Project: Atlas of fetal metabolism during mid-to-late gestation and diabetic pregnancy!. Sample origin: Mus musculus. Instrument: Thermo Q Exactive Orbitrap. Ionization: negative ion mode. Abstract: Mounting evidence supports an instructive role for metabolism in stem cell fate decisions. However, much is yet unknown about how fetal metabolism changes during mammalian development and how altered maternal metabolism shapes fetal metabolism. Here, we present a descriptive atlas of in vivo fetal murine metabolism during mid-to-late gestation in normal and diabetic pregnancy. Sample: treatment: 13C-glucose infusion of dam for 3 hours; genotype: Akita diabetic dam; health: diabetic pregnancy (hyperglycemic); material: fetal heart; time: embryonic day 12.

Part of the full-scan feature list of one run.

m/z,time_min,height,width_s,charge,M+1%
280.2637,1.60,3.3e8,25,1,20
278.2482,1.60,5.7e7,25,1,19
199.1691,1.60,6.9e6,17,1,12
185.1534,1.60,3.0e6,14,1,13
299.2582,1.60,2.5e6,22,1,17
271.2271,1.60,2.3e6,17,1,14
324.2532,1.60,2.0e6,25,1,23
241.0712,1.60,1.6e6,14,2,30
355.1668,1.60,1.6e6,22,1,22
311.2220,1.60,1.2e6,17,1,24
255.1243,1.60,1.2e6,22,-,-
401.2895,1.60,1.1e6,25,1,17
283.1907,1.60,1.1e6,14,-,-
269.1389,1.60,1.1e6,17,-,-
329.2686,1.60,9.9e5,25,1,31
227.2400,1.60,9.8e5,19,-,-
227.2099,1.60,8.9e5,19,-,-
227.1098,1.60,7.9e5,14,-,-
276.2327,1.60,7.6e5,25,-,-
340.2481,1.60,7.5e5,22,-,-
70.0659,1.60,7.4e5,25,-,-
241.1802,1.60,7.3e5,14,-,-
283.2276,1.60,7.0e5,17,-,-
197.1533,1.60,6.0e5,17,-,-
313.2372,1.60,6.0e5,19,-,-
283.1372,1.60,5.7e5,22,-,-
255.1954,1.60,5.6e5,17,-,-
239.2006,1.60,5.1e5,19,-,-
227.2193,1.60,5.1e5,17,-,-
356.2797,1.60,5.0e5,19,-,-
227.1782,1.60,4.8e5,14,-,-
239.1281,1.60,4.3e5,17,-,-
484.9968,1.60,3.6e5,17,-,-
315.2531,1.60,3.5e5,11,-,-
269.1747,1.60,3.1e5,14,-,-
329.2324,1.60,3.0e5,17,-,-
372.2741,1.60,3.0e5,19,-,-
211.1692,1.60,3.0e5,20,-,-
373.2946,1.60,2.9e5,20,-,-
285.2423,1.60,2.9e5,17,-,-
315.2169,1.60,2.8e5,17,-,-
371.2789,1.60,2.7e5,20,-,-
401.1990,1.60,2.6e5,22,-,-
249.1486,1.60,2.2e5,17,-,-
235.1694,1.60,2.2e5,37,-,-
421.2245,1.60,2.2e5,22,-,-
373.0439,1.60,2.1e5,19,-,-
70.3168,1.60,2.0e5,17,-,-
254.2482,1.65,1.6e7,25,1,19
205.1586,1.65,5.6e6,25,1,20
171.1376,1.65,5.2e6,14,-,-
296.2584,1.65,4.9e6,20,1,20
385.1774,1.65,3.7e6,22,1,23
292.2273,1.65,3.3e6,25,1,19
385.1645,1.65,3.0e6,20,1,25
265.1073,1.65,2.8e6,22,1,20
294.2427,1.65,2.3e6,22,1,20
255.2788,1.65,1.7e6,17,-,-
226.2166,1.65,1.5e6,22,-,-
401.1592,1.65,1.5e6,22,1,22
253.1439,1.65,1.2e6,14,-,-
283.3177,1.65,7.9e5,14,-,-
213.1484,1.65,7.4e5,14,-,-
412.1883,1.65,7.3e5,22,-,-
412.1753,1.65,6.8e5,17,-,-
145.0491,1.65,6.7e5,22,-,-
211.1329,1.65,6.6e5,20,-,-
255.1790,1.65,5.8e5,28,-,-
183.1376,1.65,5.2e5,14,-,-
280.2382,1.65,4.8e5,25,-,-
280.3315,1.65,4.6e5,22,-,-
341.2431,1.65,3.8e5,14,-,-
281.3205,1.65,3.8e5,17,-,-
429.1543,1.65,3.6e5,17,-,-
307.2747,1.65,3.5e5,22,-,-
871.5868,1.65,3.4e5,34,-,-
255.1593,1.65,3.4e5,20,-,-
309.2982,1.65,3.3e5,22,-,-
278.3009,1.65,3.3e5,17,-,-
278.2323,1.65,3.3e5,25,-,-
524.2976,1.65,3.1e5,20,-,-
301.2005,1.65,2.9e5,11,-,-
373.2584,1.65,2.2e5,23,-,-
243.1958,1.65,2.1e5,17,-,-
510.2835,1.65,2.1e5,25,-,-
157.1219,1.70,1.9e7,14,1,11
417.1542,1.70,6.2e6,23,1,25
314.2692,1.70,4.4e6,20,1,18
312.2535,1.70,3.9e6,20,1,21
310.2379,1.70,2.5e6,25,1,22
255.1905,1.70,1.3e6,19,-,-
308.2223,1.70,9.3e5,23,1,20
198.1850,1.70,7.7e5,17,-,-
199.1327,1.70,6.9e5,17,-,-
280.2975,1.70,6.9e5,25,-,-
169.1219,1.70,4.9e5,17,-,-
255.2613,1.70,4.6e5,14,-,-
128.9955,1.70,4.3e5,1331,-,-
286.2732,1.70,3.1e5,36,-,-
299.2409,1.70,2.6e5,19,-,-
324.2172,1.70,2.5e5,20,-,-
306.2064,1.70,2.5e5,23,-,-
290.2117,1.70,2.2e5,17,-,-
143.1062,1.74,3.1e7,14,1,7
165.0394,1.74,2.4e6,17,-,-
155.1062,1.74,1.2e6,17,-,-
326.2326,1.74,5.9e5,17,-,-
280.2935,1.74,5.8e5,17,-,-
500.2761,1.74,5.2e5,23,-,-
227.1278,1.74,4.7e5,20,-,-
480.3083,1.74,3.9e5,20,-,-
604.3237,1.74,3.8e5,23,-,-
210.1488,1.74,3.1e5,23,-,-
149.1063,1.74,3.1e5,9,-,-
452.2765,1.74,2.8e5,14,-,-
299.2216,1.74,2.7e5,23,-,-
196.1331,1.74,2.3e5,14,-,-
524.2762,1.74,2.3e5,17,-,-
166.0391,1.74,2.0e5,25,-,-
233.0757,1.79,4.1e6,14,2,21
163.0750,1.79,3.9e6,14,1,10
148.9510,1.79,2.5e6,17,-,-
328.2482,1.79,2.3e6,17,1,20
556.3236,1.79,1.7e6,20,1,32
467.1587,1.79,1.4e6,14,1,25
141.0906,1.79,8.1e5,17,-,-
465.1429,1.79,7.0e5,17,-,-
584.3551,1.79,6.7e5,23,1,28
242.1753,1.79,5.9e5,14,-,-
185.1170,1.79,5.6e5,20,-,-
580.3231,1.79,3.6e5,20,1,35
582.3388,1.79,3.4e5,20,-,-
393.2761,1.79,3.3e5,25,-,-
184.1330,1.79,3.3e5,14,-,-
307.2116,1.79,3.1e5,14,-,-
433.1492,1.79,2.9e5,17,-,-
201.1485,1.79,2.2e5,20,-,-
129.0906,1.84,1.2e7,14,1,6
170.1173,1.84,2.3e6,17,-,-
232.0679,1.84,1.3e6,11,2,18
280.2085,1.84,9.2e5,11,1,22
431.1336,1.84,8.7e5,20,1,28
255.1836,1.84,5.4e5,23,-,-
202.0531,1.84,4.9e5,11,-,-
283.2071,1.84,3.3e5,20,-,-
213.1120,1.84,3.0e5,20,-,-
155.0698,1.84,2.1e5,20,-,-
239.1755,1.89,3.9e6,14,1,13
227.1757,1.89,1.4e6,11,-,-
341.2793,1.89,6.9e5,23,1,19
165.0179,1.89,4.4e5,14,-,-
156.1014,1.89,4.4e5,17,-,-
415.1386,1.89,4.4e5,23,-,-
253.0711,1.89,3.6e5,17,-,-
313.1185,1.89,3.4e5,11,-,-
186.1487,1.89,3.1e5,9,-,-
285.1253,1.89,2.9e5,11,-,-
299.2692,1.89,2.7e5,14,-,-
207.0110,1.94,1.5e6,9,-,-
188.0374,1.94,1.4e6,11,-,-
171.1013,1.94,8.2e5,20,-,-
127.0750,1.94,6.5e5,11,-,-
271.1910,1.94,6.1e5,11,-,-
213.1597,1.94,5.1e5,9,-,-
199.0964,1.94,4.2e5,14,-,-
173.1170,1.94,3.8e5,20,-,-
164.9766,1.94,3.8e5,11,-,-
352.1520,1.94,3.8e5,9,-,-
145.0855,1.94,3.6e5,11,-,-
226.1438,1.94,3.5e5,17,-,-
229.1548,1.94,2.5e5,9,-,-
154.0858,1.94,2.4e5,36,-,-
187.1327,1.94,2.4e5,25,-,-
311.0763,1.94,2.3e5,11,-,-
169.0857,1.94,2.3e5,23,-,-
201.1120,1.94,2.2e5,23,-,-
183.1014,1.94,2.0e5,26,-,-
249.1128,1.94,2.0e5,11,-,-
199.1440,1.98,3.8e7,8,1,10
115.0750,1.98,3.7e7,11,-,-
135.0437,1.98,2.3e7,11,1,8
190.1436,1.98,1.2e7,11,1,10
254.1155,1.98,4.4e6,11,1,9
129.0542,1.98,3.5e6,9,-,-
181.1334,1.98,2.7e6,8,-,-
112.9841,1.98,1.6e6,8,-,-
157.0856,1.98,1.1e6,11,-,-
257.1750,1.98,1.0e6,11,-,-
113.0593,1.98,9.2e5,11,-,-
243.1593,1.98,8.1e5,11,-,-
200.1280,1.98,6.6e5,11,-,-
172.1330,1.98,6.3e5,11,-,-
283.1181,1.98,5.7e5,17,-,-
242.1389,1.98,4.9e5,8,-,-
152.5331,1.98,4.8e5,8,-,-
241.1437,1.98,4.8e5,31,-,-
143.0699,1.98,4.7e5,20,-,-
159.1012,1.98,4.4e5,20,-,-
185.0806,1.98,4.4e5,14,-,-
173.0806,1.98,4.0e5,11,-,-
